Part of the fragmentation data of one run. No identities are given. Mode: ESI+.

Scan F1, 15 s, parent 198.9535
# tall (above 50% of base peak)
197.107, 110.009, 189.048, 170.986, 99.010, 168.001
# medium (10-50%)
121.001, 153.029, 179.089, 189.977, 115.967, 188.919, 125.988, 159.994, 128.022, 112.013, 123.116, 160.002, 180.092, 144.001, 158.002, 159.967, 171.045, 172.903, 114.960, 176.018, 122.017, 152.038

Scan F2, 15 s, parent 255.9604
# tall (above 50% of base peak)
214.918, 198.941
# medium (10-50%)
228.988, 238.025, 185.063, 172.098, 140.919, 152.166, 184.068, 216.950, 222.043, 190.004, 216.869, 228.013, 196.005, 197.019, 156.082, 253.960, 200.971, 217.937, 231.973, 150.011, 181.958, 186.928, 232.933, 234.959, 208.939, 137.038

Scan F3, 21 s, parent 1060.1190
# tall (above 50% of base peak)
139.049
# medium (10-50%)
121.041, 759.860, 710.628, 156.077, 701.897, 790.006, 922.033, 286.091, 165.051, 176.103, 293.152, 692.580, 256.109, 490.675, 822.478, 651.789, 677.968, 923.039, 941.785, 255.145, 340.114, 800.866, 271.102, 685.940, 394.122, 621.722, 722.984

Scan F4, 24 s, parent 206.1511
# tall (above 50% of base peak)
116.977, 128.988, 111.936, 146.999, 120.088, 167.035, 133.102, 187.043, 187.018, 170.115
# medium (10-50%)
185.067, 188.127, 192.065, 138.025, 188.108, 203.862
# short (below 10%)
161.815

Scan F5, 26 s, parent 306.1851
# tall (above 50% of base peak)
219.133, 175.073
# medium (10-50%)
155.126, 186.097, 122.977, 270.139, 264.951, 132.101, 234.989, 288.167, 234.130, 244.025, 288.101, 206.025, 116.936, 210.026, 130.920, 201.121, 237.952, 242.163, 102.053, 216.055, 284.958
# short (below 10%)
173.121

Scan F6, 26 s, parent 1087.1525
# tall (above 50% of base peak)
922.010
# medium (10-50%)
740.944, 166.085, 498.948, 885.354, 192.001, 342.934, 353.114, 120.078, 789.996, 677.961, 730.064, 922.198, 999.003, 1038.374, 789.944, 806.864, 238.947, 292.992, 790.968, 658.962, 155.985, 565.949, 868.382, 917.599, 755.073
# short (below 10%)
469.145, 757.820

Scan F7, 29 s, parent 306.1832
# tall (above 50% of base peak)
219.132, 147.078, 132.105, 175.077
# medium (10-50%)
198.032, 176.085, 158.087, 233.139, 288.152, 134.028, 173.137, 154.038, 166.083, 192.067, 289.139, 148.082, 133.099, 226.948, 160.138, 201.121, 232.996, 99.056, 215.062, 245.083, 85.952, 208.885, 220.147, 287.122

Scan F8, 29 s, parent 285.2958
# tall (above 50% of base peak)
207.106, 172.094, 239.157, 229.223, 257.250, 157.093, 283.261, 265.256, 125.056, 168.071, 265.142, 267.074, 271.135, 283.060, 155.074, 215.004, 162.991, 209.118, 203.936, 151.046
# medium (10-50%)
262.969, 267.041

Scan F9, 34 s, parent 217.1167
# tall (above 50% of base peak)
175.004, 176.003, 170.019, 107.996, 128.954, 129.055, 111.045, 173.082, 199.007, 215.135, 173.129
# medium (10-50%)
157.080, 174.982, 215.050, 191.070

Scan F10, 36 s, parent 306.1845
# tall (above 50% of base peak)
175.072, 211.800, 225.936, 270.147, 289.105, 160.166, 285.035
# medium (10-50%)
272.871, 172.096, 229.097, 265.003, 288.151, 102.053, 132.102, 270.883, 183.115, 270.254, 228.173, 266.999, 220.135, 286.081, 194.927, 249.181, 304.091, 244.990, 247.163, 113.060
# short (below 10%)
217.960

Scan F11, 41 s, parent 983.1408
# tall (above 50% of base peak)
922.008, 923.003, 726.787, 780.859, 802.443, 844.342, 939.379
# medium (10-50%)
366.106, 331.080, 866.752, 416.325, 619.966, 892.770, 681.817, 867.754, 205.094, 550.994, 738.800, 502.845, 699.315, 879.400, 886.040, 927.711, 768.987, 588.799, 643.316, 251.928, 682.249

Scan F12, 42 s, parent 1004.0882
# tall (above 50% of base peak)
944.992, 943.986, 802.545
# medium (10-50%)
533.781, 681.880, 549.542, 397.483, 434.718, 921.980, 599.826, 804.497, 460.081, 630.890, 581.962, 819.769, 883.974, 750.912, 913.751, 937.855

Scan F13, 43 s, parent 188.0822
# tall (above 50% of base peak)
115.055, 150.887, 141.964, 118.068
# medium (10-50%)
119.835, 178.121, 128.950, 146.060, 104.025, 136.949, 143.074, 145.932, 119.072, 117.069, 147.069, 170.063, 155.030, 128.049, 144.077, 142.066, 146.927, 100.931, 81.948, 117.054, 172.208, 170.011
# short (below 10%)
146.134, 149.970

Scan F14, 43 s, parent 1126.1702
# tall (above 50% of base peak)
205.096, 189.076, 922.001, 113.894, 929.027
# medium (10-50%)
863.925, 923.028, 206.105, 1066.073, 188.070, 964.022, 984.707, 993.808, 1000.500, 1095.948, 961.145, 997.777, 773.746, 974.194, 929.895, 1024.512, 655.961, 996.212, 1064.975, 725.409, 744.692, 1003.139, 955.822

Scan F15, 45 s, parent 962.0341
# tall (above 50% of base peak)
959.967
# medium (10-50%)
833.145, 787.909, 887.836, 817.503, 478.728, 791.018, 221.865, 650.697, 609.864, 839.913, 384.963, 944.002, 807.463, 856.873
# short (below 10%)
706.871, 716.582, 958.949, 703.848, 950.973, 721.881, 886.887, 803.989, 543.838, 793.814, 914.238, 600.655, 500.385

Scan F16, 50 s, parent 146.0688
# tall (above 50% of base peak)
111.105, 129.115
# medium (10-50%)
126.019, 144.082, 131.958, 129.973, 146.072, 120.108

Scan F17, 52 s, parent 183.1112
# tall (above 50% of base peak)
141.960, 140.050
# medium (10-50%)
95.086, 181.071, 137.026, 126.997, 136.075, 143.961, 124.048, 165.061, 125.105, 151.867, 163.101, 114.954, 137.061, 147.076, 143.999, 123.079, 76.041, 165.084, 137.096, 170.900, 100.881, 147.040, 167.110
# short (below 10%)
142.962, 144.044

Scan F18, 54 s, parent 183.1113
# tall (above 50% of base peak)
181.076, 141.962, 141.981, 127.880, 121.025
# medium (10-50%)
125.056, 136.077, 124.048, 139.968, 121.065, 165.084, 181.122, 94.018, 123.041, 164.984, 167.136, 140.982, 181.189

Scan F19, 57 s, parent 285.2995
# tall (above 50% of base peak)
283.152, 125.063, 225.114, 147.103, 128.988, 226.921, 283.176, 244.235, 265.240, 267.142, 238.225, 257.243, 226.999
# medium (10-50%)
258.855, 168.035, 249.141

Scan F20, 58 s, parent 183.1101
# tall (above 50% of base peak)
181.073, 141.961, 97.967
# medium (10-50%)
123.897, 141.051, 173.051, 150.033, 168.050, 143.956, 84.966, 119.054, 149.135, 105.071, 139.834, 159.967, 111.967, 126.966, 149.069, 171.974, 119.113

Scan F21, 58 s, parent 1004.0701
# tall (above 50% of base peak)
943.993
# medium (10-50%)
651.850, 518.069, 797.806, 641.169, 686.951, 721.011, 332.944, 669.224, 944.982, 969.852, 983.921, 445.813, 631.180, 790.857, 411.051, 415.858, 536.798, 256.099, 542.099
# short (below 10%)
672.812, 976.980, 896.950, 509.957

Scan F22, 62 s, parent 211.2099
# tall (above 50% of base peak)
209.084, 183.077, 125.986, 175.141, 170.084, 208.971, 194.957, 196.137, 209.064
# short (below 10%)
203.850

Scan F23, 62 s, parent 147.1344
# tall (above 50% of base peak)
129.116
# medium (10-50%)
81.096, 109.086, 127.044, 106.021, 128.987, 128.949

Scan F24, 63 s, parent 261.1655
# tall (above 50% of base peak)
132.104, 171.106, 157.962
# medium (10-50%)
130.084, 181.087, 130.913, 162.966, 245.102, 207.028
# short (below 10%)
188.141

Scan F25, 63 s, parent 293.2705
# tall (above 50% of base peak)
160.134
# medium (10-50%)
161.130, 175.987, 277.138, 151.926, 227.041, 219.211, 172.101, 99.129, 144.994, 209.907, 111.954, 247.106, 273.223, 140.102, 234.008
# short (below 10%)
205.922, 291.142, 243.270, 128.967, 149.953, 194.841

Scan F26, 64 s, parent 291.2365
# tall (above 50% of base peak)
160.135
# medium (10-50%)
245.043, 273.221, 172.906, 274.217, 145.099, 227.101, 159.823, 178.956, 182.079, 158.122, 161.144, 114.102
# short (below 10%)
191.180, 219.182, 275.124, 226.169, 170.024

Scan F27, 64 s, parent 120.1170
# tall (above 50% of base peak)
106.064, 104.074, 118.086, 107.073

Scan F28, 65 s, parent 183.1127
# tall (above 50% of base peak)
141.963, 97.966, 98.967, 181.076, 137.976

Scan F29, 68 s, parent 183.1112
# tall (above 50% of base peak)
103.101, 161.033, 121.084, 97.969, 128.987, 167.069, 140.958, 165.084, 181.075, 159.972, 141.963, 157.108
# medium (10-50%)
141.829, 116.940

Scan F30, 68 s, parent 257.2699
# tall (above 50% of base peak)
128.992, 171.994, 139.049, 198.051, 239.150, 120.079, 129.089, 239.098, 183.171, 217.101, 181.156
# medium (10-50%)
201.008, 241.096, 221.945, 123.079

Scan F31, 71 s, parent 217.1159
# tall (above 50% of base peak)
140.911, 173.084, 142.102, 176.939, 179.190, 171.100, 100.945, 199.097, 158.057, 157.031, 199.134
# medium (10-50%)
174.988, 199.184

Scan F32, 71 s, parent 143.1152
# tall (above 50% of base peak)
125.098, 100.953, 102.994, 107.087, 115.088, 97.101, 126.100, 121.968, 125.961

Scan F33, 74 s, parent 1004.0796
# tall (above 50% of base peak)
943.992
# medium (10-50%)
944.989, 223.094, 890.714, 912.999, 546.789, 286.041, 763.930, 807.938, 830.900, 918.757, 453.260, 419.070, 606.919, 901.252, 176.116, 881.904, 548.819, 725.484, 908.825, 915.617, 672.724, 542.817, 955.994, 730.822, 913.829, 836.998
# short (below 10%)
969.678

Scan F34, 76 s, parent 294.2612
# tall (above 50% of base peak)
160.136
# medium (10-50%)
211.051, 161.137, 234.840, 151.066, 124.905, 274.135, 206.963, 134.965, 183.104, 242.777, 255.898, 289.200, 119.085, 143.126, 109.101, 116.104, 142.123, 184.066, 251.098, 237.102, 277.122, 292.277, 114.132, 163.111, 251.041, 292.366, 201.031

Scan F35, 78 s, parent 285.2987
# tall (above 50% of base peak)
211.951, 238.984, 262.157, 229.121, 112.030, 261.088, 261.049, 143.081, 242.064, 164.992, 187.162, 209.196, 194.105, 283.177, 191.180, 223.088, 241.916, 111.118, 227.008, 265.181
# medium (10-50%)
227.194, 266.229, 264.799, 190.982, 236.992, 225.108, 254.954
# short (below 10%)
189.022

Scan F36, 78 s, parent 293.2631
# tall (above 50% of base peak)
160.134
# medium (10-50%)
273.211, 136.073, 267.093, 252.096
# short (below 10%)
119.050, 181.084, 274.046, 183.109, 233.154, 90.895, 162.060, 219.170, 239.107, 251.101, 167.945, 275.022, 201.921

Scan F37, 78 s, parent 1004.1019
# tall (above 50% of base peak)
943.997, 945.006
# medium (10-50%)
846.281, 707.983, 372.846, 773.044, 476.292, 721.946, 915.009, 258.116, 556.811, 526.843, 831.572, 511.504, 491.888, 501.129, 946.334, 531.146, 793.164, 784.244, 944.101, 942.151
# short (below 10%)
759.098, 846.530, 945.287, 82.013

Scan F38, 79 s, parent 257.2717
# tall (above 50% of base peak)
237.219, 151.068, 117.097, 177.161, 255.059, 255.116, 239.123, 239.976, 199.055, 239.149, 238.053, 238.219, 121.100, 167.138, 195.099
# medium (10-50%)
196.958

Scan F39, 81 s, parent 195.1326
# tall (above 50% of base peak)
136.074, 151.975, 154.978, 193.084, 157.917, 162.979, 146.055, 177.002, 165.030, 174.985
# medium (10-50%)
192.981, 112.991, 152.970, 165.988, 114.087, 193.048

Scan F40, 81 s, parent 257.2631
# tall (above 50% of base peak)
210.112, 255.237, 167.141, 144.023, 241.158, 151.095, 229.226, 209.988, 219.173, 238.219, 117.089, 173.019
# medium (10-50%)
239.104

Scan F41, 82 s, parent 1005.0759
# tall (above 50% of base peak)
944.000
# medium (10-50%)
852.737, 930.581, 929.470, 616.764, 390.114, 989.941, 182.907, 858.954, 945.985, 647.857, 913.083, 574.226, 945.691, 690.738, 482.965
# short (below 10%)
944.951, 944.999, 869.356, 904.289, 511.162, 645.666, 910.992, 855.820, 943.795, 1000.538, 581.123, 944.718

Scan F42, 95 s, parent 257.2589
# tall (above 50% of base peak)
255.249, 200.050, 111.078, 219.044, 255.125, 149.128, 196.955, 220.213, 239.150, 217.952, 136.068
# medium (10-50%)
152.972, 211.861, 235.243, 101.935, 206.199

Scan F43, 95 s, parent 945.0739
# tall (above 50% of base peak)
484.891, 668.025, 606.905, 816.025, 300.934, 341.139, 590.791, 903.356, 654.082, 807.090, 940.991
# medium (10-50%)
97.056, 409.693, 664.773, 294.090, 806.921

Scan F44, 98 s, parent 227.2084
# tall (above 50% of base peak)
225.081, 225.109, 150.033
# medium (10-50%)
118.006, 191.183, 225.135, 159.132, 98.127, 184.974, 211.137, 108.881, 199.007, 186.958, 143.956

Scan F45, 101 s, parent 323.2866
# tall (above 50% of base peak)
285.277
# medium (10-50%)
188.021, 265.078, 165.906, 206.997, 307.163, 230.968, 305.930, 145.015, 128.963, 306.135, 308.832, 101.059, 229.205, 304.872, 321.251, 217.849, 225.260, 249.260, 225.147, 267.285, 277.029
# short (below 10%)
267.331, 321.329

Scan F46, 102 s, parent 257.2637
# tall (above 50% of base peak)
237.226, 241.897, 255.154, 198.018, 215.202, 239.043, 255.237, 197.203, 211.931, 220.026, 219.206, 255.262, 255.084, 171.137, 175.112, 254.712, 195.105
# medium (10-50%)
237.026

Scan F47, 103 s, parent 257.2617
# tall (above 50% of base peak)
219.211, 239.146, 194.111, 123.017, 153.118, 216.208, 196.104, 136.828
# medium (10-50%)
183.009, 199.167, 201.209, 168.921, 129.094, 207.094, 215.030, 232.984

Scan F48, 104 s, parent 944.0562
# tall (above 50% of base peak)
809.047, 570.773, 133.989, 706.914, 883.341, 430.117, 680.036, 594.895, 884.228, 658.834, 929.822, 923.038, 765.950, 763.100, 803.571, 349.209, 657.083, 741.437, 617.901
# medium (10-50%)
576.579, 660.838, 672.878, 301.947, 870.999, 743.839, 886.668, 824.922, 448.704

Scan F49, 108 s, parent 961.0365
# tall (above 50% of base peak)
866.243, 779.053, 901.479, 804.904, 958.001, 815.883, 838.023, 846.432, 646.187, 466.794, 679.995, 589.766, 948.956
# medium (10-50%)
677.191, 854.958, 950.158, 385.088, 755.073, 950.097, 810.095, 709.912

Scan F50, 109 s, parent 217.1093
# tall (above 50% of base peak)
217.106
# medium (10-50%)
183.102, 193.002, 177.004, 157.108, 197.078, 112.087, 187.130, 128.002, 144.082, 179.116, 151.044, 173.150, 117.054, 184.101, 145.073
# short (below 10%)
195.094

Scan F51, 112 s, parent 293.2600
# tall (above 50% of base peak)
160.133
# medium (10-50%)
120.081, 249.090, 273.075, 158.122, 165.061, 158.969, 115.056, 161.130, 191.007, 142.118, 273.212, 123.040, 140.043, 169.048, 139.041, 230.074, 96.080, 103.053, 163.042, 266.788, 155.059, 161.061, 182.084, 166.088, 207.060, 235.026, 162.134

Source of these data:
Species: Homo sapiens
Mass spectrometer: maXis
Study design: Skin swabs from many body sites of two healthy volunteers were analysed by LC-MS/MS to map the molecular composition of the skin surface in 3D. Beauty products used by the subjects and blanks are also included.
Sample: clinical group: healthy; material: skin swab; method: electrospray ionization (positive), C18 reverse phase, maXis Impact; extract: ethanol-water (1:1)
Study: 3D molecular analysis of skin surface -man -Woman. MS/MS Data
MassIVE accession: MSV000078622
